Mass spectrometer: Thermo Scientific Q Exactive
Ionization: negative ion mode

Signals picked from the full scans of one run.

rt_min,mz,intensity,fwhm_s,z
11.43,255.132,3.4e5,11,-
11.43,76.970,2.1e5,29,-
11.43,135.894,1.8e5,27,-
11.43,236.105,1.4e5,20,-
11.43,157.098,1.1e5,13,-
11.43,315.113,9.3e4,7,-
11.43,319.127,8.5e4,14,-
11.43,232.979,8.0e4,30,-
11.43,247.990,7.3e4,17,-
11.43,123.858,6.8e4,21,-
11.43,96.977,6.1e4,29,-
11.43,379.091,6.1e4,13,-
11.43,216.830,6.0e4,13,-
11.43,225.051,5.2e4,17,-
11.43,251.067,4.4e4,11,-
11.43,260.007,4.2e4,20,-
11.45,222.015,1.6e5,34,-
11.45,254.106,1.3e5,13,-
11.45,99.926,1.3e5,31,-
11.45,356.171,1.2e5,19,1
11.45,95.980,9.8e4,29,-
11.45,221.154,9.7e4,20,-
11.45,132.900,8.6e4,29,-
11.45,94.925,7.8e4,16,-
11.45,139.043,6.3e4,16,-
11.45,203.869,6.0e4,18,-
11.45,280.077,5.6e4,17,-
11.45,210.015,5.1e4,36,-
11.45,425.123,5.0e4,20,-
11.45,262.028,5.0e4,16,-
11.45,327.086,4.7e4,18,-
11.45,327.181,4.5e4,23,-
11.45,132.045,4.4e4,21,-
11.45,196.025,3.8e4,17,-
11.45,401.130,3.8e4,11,-
11.45,251.005,3.7e4,21,-
11.48,171.066,2.3e5,13,-
11.48,174.030,1.9e5,14,-
11.48,127.076,1.0e5,14,-
11.48,173.056,1.0e5,6,-
11.48,238.067,9.9e4,14,-
11.48,114.056,9.1e4,18,-
11.48,314.053,6.5e4,16,-
11.48,168.066,6.4e4,24,-
11.48,215.032,5.2e4,16,-
11.48,309.170,4.3e4,21,-
11.48,329.152,4.2e4,13,-
11.48,176.983,4.2e4,17,-
11.48,105.955,4.0e4,29,-
11.50,225.015,2.8e5,27,-
11.50,92.928,1.1e5,17,-
11.50,116.053,6.8e4,11,-
11.50,176.027,5.2e4,17,-
11.50,78.919,4.7e4,34,-
11.50,185.082,3.9e4,30,-
11.52,250.981,1.4e5,26,-
11.52,195.906,9.6e4,22,-
11.52,173.004,6.4e4,17,-
11.52,137.892,4.4e4,29,-
11.55,210.931,1.7e5,22,-
11.55,85.029,6.6e4,114,-
11.55,252.978,5.1e4,20,-
11.55,209.934,4.9e4,24,-
11.55,290.037,4.4e4,13,-
11.55,482.114,3.7e4,18,-
11.55,237.950,3.6e4,16,-
11.57,286.912,5.8e4,22,-
11.57,173.957,5.4e4,14,-
11.57,176.983,5.2e4,13,-
11.57,250.144,4.0e4,38,-
11.60,154.947,2.7e5,27,-
11.60,272.883,7.2e4,16,-
11.60,232.924,6.0e4,17,-
11.60,224.056,5.7e4,10,-
11.60,139.999,4.4e4,7,-
11.60,192.911,3.6e4,22,-
11.60,126.859,3.6e4,36,-
11.62,313.931,1.2e5,16,-
11.62,201.049,8.8e4,17,-
11.62,204.970,8.2e4,13,-
11.62,188.905,6.1e4,31,-
11.64,165.019,2.5e5,13,-
11.64,236.953,1.9e5,29,-
11.64,101.981,4.4e4,16,-
11.67,187.097,1.1e5,9,-
11.69,278.000,2.8e5,29,-
11.69,99.006,2.7e5,33,-
11.69,196.994,1.8e5,23,-
11.69,181.009,1.4e5,19,-
11.69,143.991,8.5e4,19,-
11.69,246.981,5.8e4,24,-
11.69,240.964,3.8e4,13,-
11.72,348.139,3.0e5,11,1
11.72,347.140,1.1e5,9,-
11.72,320.047,6.4e4,15,-
11.72,256.995,6.3e4,16,-
11.72,187.107,3.7e4,107,-
11.74,283.141,6.7e4,13,-
11.74,193.910,5.3e4,24,-
11.74,240.155,4.2e4,16,-
11.76,116.972,1.4e5,27,-
11.76,160.089,9.6e4,14,-
11.76,192.958,5.2e4,20,-
11.79,285.001,2.1e5,10,-
11.79,312.988,1.3e5,14,-
11.79,289.050,9.9e4,11,-
11.79,141.070,6.4e4,20,-
11.79,251.048,4.9e4,6,-
11.79,130.135,4.7e4,20,-
11.81,72.993,3.4e5,30,-
11.81,470.227,2.6e5,15,-
11.81,122.045,2.5e5,4,-
11.81,73.020,1.7e5,4,-
11.81,225.054,1.4e5,7,-
11.81,145.030,1.1e5,8,-
11.81,475.133,7.4e4,11,-
11.81,331.096,5.2e4,8,-
11.81,158.033,4.7e4,14,-
11.81,197.093,3.6e4,14,-
11.84,158.939,1.4e5,20,-
11.84,94.038,9.1e4,6,-
11.84,207.058,8.1e4,10,-
11.84,128.004,4.4e4,8,-
11.84,534.222,3.9e4,10,-
11.86,143.023,3.5e5,41,-
11.86,116.031,1.5e5,7,-
11.86,212.834,1.3e5,17,-
11.86,382.144,1.2e5,21,-
11.86,196.073,3.5e4,10,-
11.88,156.027,2.1e5,39,-
11.88,305.023,7.9e4,42,-
11.88,484.243,7.1e4,8,-
11.88,480.262,6.5e4,8,-
11.88,221.800,5.1e4,8,-
11.88,326.097,5.1e4,20,-
11.88,205.867,4.6e4,13,-
11.88,469.224,4.5e4,15,-
11.88,251.097,4.3e4,10,-
11.88,197.048,4.1e4,11,-
11.91,74.044,3.0e5,6,-
11.91,123.005,2.8e5,21,-
11.91,118.082,2.1e5,6,-
11.91,105.072,1.9e5,22,-
11.91,222.944,1.8e5,21,-
11.91,223.157,1.4e5,4,-
11.91,214.833,1.0e5,29,-
11.91,222.059,9.9e4,21,-
11.91,106.041,8.3e4,15,-
11.91,203.869,6.7e4,8,-
11.91,122.024,6.3e4,13,-
11.91,91.003,6.1e4,21,-
11.91,273.103,6.1e4,22,-
11.91,543.192,5.6e4,6,-
11.91,219.945,5.1e4,20,-
11.91,118.051,4.9e4,8,-
11.93,196.061,3.2e5,31,-
11.93,222.943,2.0e5,26,-
11.93,116.032,1.2e5,7,-
11.93,265.002,7.1e4,29,-
11.95,219.009,2.7e5,31,-
11.95,277.087,1.8e5,24,-
11.95,249.068,1.3e5,17,-
11.95,185.112,1.2e5,13,-
11.95,143.071,1.1e5,270,-
11.95,74.019,9.0e4,14,-
11.95,242.052,5.4e4,35,-
11.95,249.072,4.1e4,17,-
11.98,223.155,1.8e5,15,-
11.98,185.046,1.4e5,24,-
11.98,174.037,9.6e4,34,-
11.98,154.123,8.1e4,15,-
11.98,353.149,7.1e4,18,-
11.98,168.070,7.1e4,14,-
11.98,281.037,6.7e4,24,-
11.98,121.041,6.7e4,10,-
12.00,479.259,3.6e5,28,-
12.00,267.079,3.4e5,35,-
12.00,131.090,3.2e5,51,-
12.00,120.045,3.0e5,18,-
12.00,371.386,2.7e5,15,-
12.00,89.015,2.5e5,19,-
12.00,225.054,2.2e5,17,-
12.00,88.039,2.1e5,18,-
12.00,219.046,1.9e5,26,-
12.00,401.115,1.8e5,22,-
12.00,261.092,1.7e5,19,-
12.00,248.195,1.4e5,18,-
12.00,184.993,1.3e5,17,-
12.00,402.161,1.2e5,8,-
12.00,301.151,1.2e5,18,-
12.00,205.051,1.1e5,35,-
12.00,307.113,1.1e5,17,-
12.00,230.078,1.0e5,10,-
12.00,147.048,9.3e4,13,-
12.00,90.046,9.1e4,15,-
12.00,246.065,8.3e4,17,-
12.00,407.136,7.9e4,21,-
12.00,89.069,7.6e4,15,-
12.00,377.079,6.7e4,11,-
12.02,91.058,2.7e5,18,-
12.02,334.127,1.9e5,18,-
12.02,453.162,1.6e5,22,-
12.02,365.146,1.6e5,22,-
12.02,343.065,1.4e5,28,-
12.02,350.155,1.4e5,10,-
12.02,161.045,1.3e5,14,-
12.02,116.034,9.4e4,10,-
12.04,309.132,3.8e5,18,-
12.04,316.170,2.5e5,21,-
12.04,228.082,2.0e5,17,-
12.04,327.088,1.9e5,22,-
12.04,119.035,1.9e5,20,-
12.04,278.117,1.8e5,17,-
12.04,370.935,1.7e5,11,-
12.04,214.072,1.6e5,11,-
12.04,99.027,1.5e5,18,-
12.04,152.055,1.5e5,19,-
12.04,116.025,1.3e5,15,-
12.04,275.108,1.1e5,15,-
12.04,138.056,9.9e4,6,-
12.04,343.074,9.5e4,29,-
12.04,308.128,9.1e4,11,-
12.04,380.153,8.2e4,11,-
12.04,267.066,7.9e4,11,-
12.04,107.053,3.9e4,17,-
12.04,547.847,3.7e4,19,-
12.07,110.045,4.1e5,14,-
12.07,102.046,4.1e5,19,-
12.07,243.090,3.8e5,18,-
12.07,186.077,3.6e5,21,-
12.07,221.159,3.0e5,15,-
12.07,370.930,2.8e5,19,-
12.07,232.076,2.6e5,15,-
12.07,281.107,2.5e5,24,-
12.07,367.153,2.3e5,22,-
12.07,76.028,1.7e5,19,-
12.07,365.139,1.7e5,18,-
12.07,113.024,1.3e5,19,-
12.07,371.391,1.3e5,10,-
12.07,93.038,1.3e5,11,-
12.07,402.107,1.2e5,21,-
12.07,156.066,9.8e4,19,-
12.07,223.157,9.7e4,15,-
12.07,270.092,7.4e4,17,-
12.07,106.013,4.0e4,18,-
12.07,130.060,3.7e4,37,-
12.09,117.033,3.4e5,19,-
12.09,104.062,3.3e5,18,-
12.09,239.077,2.9e5,17,-
12.09,86.051,2.4e5,18,-
12.09,151.059,2.2e5,17,-
12.09,215.033,2.0e5,25,-
12.09,430.177,1.7e5,13,-
12.09,211.072,1.3e5,26,-
12.09,182.066,1.2e5,17,-
12.09,71.013,1.1e5,22,-
12.09,138.067,9.0e4,13,-
12.09,567.233,7.6e4,11,-
12.09,180.059,7.4e4,13,-
12.09,116.035,6.8e4,17,-
12.09,274.087,6.4e4,10,-
12.09,316.121,4.1e4,13,-
12.09,187.161,3.8e4,13,-
12.11,167.134,4.0e5,14,-
12.11,105.072,3.4e5,15,-
12.11,118.001,3.3e5,11,-
12.11,184.152,2.9e5,15,-
12.11,166.997,2.6e5,15,-
12.11,149.112,2.6e5,15,-
12.11,105.004,2.2e5,11,-
12.11,229.066,2.0e5,19,-
12.11,121.032,2.0e5,22,-
12.11,183.994,1.8e5,21,-
12.11,130.041,1.8e5,19,-
12.11,413.115,1.6e5,19,-
12.11,243.082,1.5e5,27,-
12.11,317.117,1.4e5,22,-
12.11,159.077,1.4e5,19,-
12.11,165.059,1.2e5,17,-
12.11,136.024,1.2e5,18,-
12.11,287.090,1.1e5,18,-
12.11,136.102,1.1e5,8,-
12.11,379.383,1.0e5,13,-
12.11,90.028,9.7e4,14,-
12.11,134.036,9.2e4,36,-
12.11,143.035,8.3e4,11,-
12.11,372.160,8.1e4,11,-
12.11,279.058,6.6e4,17,-
12.11,89.992,5.2e4,11,-
12.14,564.224,2.2e5,19,-
12.14,377.138,2.1e5,24,-
12.14,165.019,1.8e5,7,-
12.14,152.046,1.8e5,23,-
12.14,379.379,1.1e5,24,-
12.14,86.025,7.0e4,60,-
12.14,205.867,6.8e4,8,-
12.14,103.031,5.9e4,18,-
12.16,118.082,3.8e5,13,-
12.16,227.086,3.8e5,53,-
12.16,77.015,3.0e5,44,-
12.16,167.135,2.8e5,11,-
12.16,564.233,1.5e5,26,-
12.16,232.013,8.5e4,19,-
12.16,256.236,7.6e4,62,-
12.16,267.000,6.9e4,32,-
12.16,103.003,6.6e4,21,-
12.16,400.155,6.5e4,13,-
12.16,73.996,5.2e4,6,-
12.16,180.037,4.8e4,89,-
12.18,212.068,3.0e5,23,-
12.18,381.149,2.8e5,25,-
12.18,183.060,2.7e5,23,-
12.18,225.054,1.7e5,8,-
12.18,201.071,1.2e5,17,-
12.18,222.054,9.0e4,7,-
12.18,181.054,8.4e4,23,-
12.18,199.055,7.0e4,17,-
12.18,165.050,6.6e4,33,-
12.18,217.029,5.6e4,21,-
12.18,352.109,5.1e4,14,-
12.18,225.015,4.9e4,7,-
12.18,150.056,4.2e4,24,-
12.18,331.181,4.1e4,24,-
12.21,262.123,1.4e5,10,-
12.21,378.909,1.1e5,27,-
12.21,108.029,7.7e4,23,-
12.21,207.058,7.7e4,18,-
12.21,140.963,7.5e4,39,-
12.21,196.025,5.5e4,8,-
12.21,265.075,5.4e4,63,-
12.21,376.142,5.0e4,13,-
12.21,267.090,4.7e4,48,-
12.21,136.863,4.6e4,8,-
12.21,157.050,4.6e4,29,-
12.21,213.186,4.4e4,74,-
12.21,349.082,4.1e4,17,-
12.21,120.987,3.6e4,30,-
12.21,215.015,3.6e4,50,-
12.23,322.144,1.2e5,8,-
12.23,137.027,9.5e4,18,-
12.23,331.097,7.0e4,13,-
12.23,122.024,4.7e4,10,-
12.23,158.082,4.2e4,121,-
12.25,184.997,2.3e5,6,-
12.25,393.141,1.4e5,25,-
12.25,168.041,9.7e4,21,-
12.25,298.099,9.6e4,10,-
12.25,373.125,6.3e4,25,-
12.25,147.039,5.1e4,53,-
12.25,112.999,4.3e4,36,-
12.25,158.033,4.3e4,14,-
12.25,409.103,3.6e4,20,-
12.28,244.113,3.4e5,20,-
12.28,197.039,1.5e5,24,-
12.28,289.050,1.3e5,16,-
12.28,74.015,8.0e4,27,-
12.28,166.026,4.8e4,20,-
12.28,250.145,4.7e4,48,-
12.28,99.020,3.7e4,24,-
12.30,245.043,1.7e5,9,-
12.30,285.001,1.4e5,14,-
12.30,377.130,7.0e4,11,-
12.30,136.863,5.4e4,7,-
12.30,118.969,5.1e4,54,-
12.30,196.073,4.4e4,151,-
12.30,173.082,3.8e4,14,-
12.33,116.972,1.5e5,54,-
12.33,392.140,6.7e4,9,-
12.33,346.116,6.0e4,11,-
12.33,368.096,3.9e4,12,-
12.33,183.004,3.8e4,84,-
12.35,135.045,2.3e5,175,-
12.37,234.048,1.7e5,19,-
12.37,112.985,1.1e5,145,-
12.37,236.045,5.3e4,17,-
12.37,326.049,4.2e4,17,-
12.37,221.104,3.7e4,51,-
12.40,135.971,1.8e5,89,-
12.42,219.037,9.9e4,20,-
12.42,102.056,7.5e4,29,-
12.42,192.958,5.4e4,57,-
12.44,261.067,2.9e5,22,-
12.44,246.056,1.1e5,23,-
12.44,116.035,4.6e4,15,-
12.44,155.874,3.9e4,56,-
12.47,233.053,4.5e4,22,-
12.59,119.947,8.1e4,47,-
12.62,188.939,3.5e4,38,-
12.64,208.934,1.6e5,83,-
12.67,96.977,4.9e4,90,-
12.69,359.125,3.0e5,16,1
12.69,381.107,5.1e4,16,-
12.76,197.054,1.1e5,10,-
12.76,200.029,1.0e5,10,-
12.76,97.041,9.3e4,10,-
12.76,301.135,7.7e4,9,-
12.76,173.010,4.5e4,10,-
12.76,155.044,4.0e4,9,-
12.79,186.103,2.5e5,71,-
12.86,101.981,5.3e4,36,-
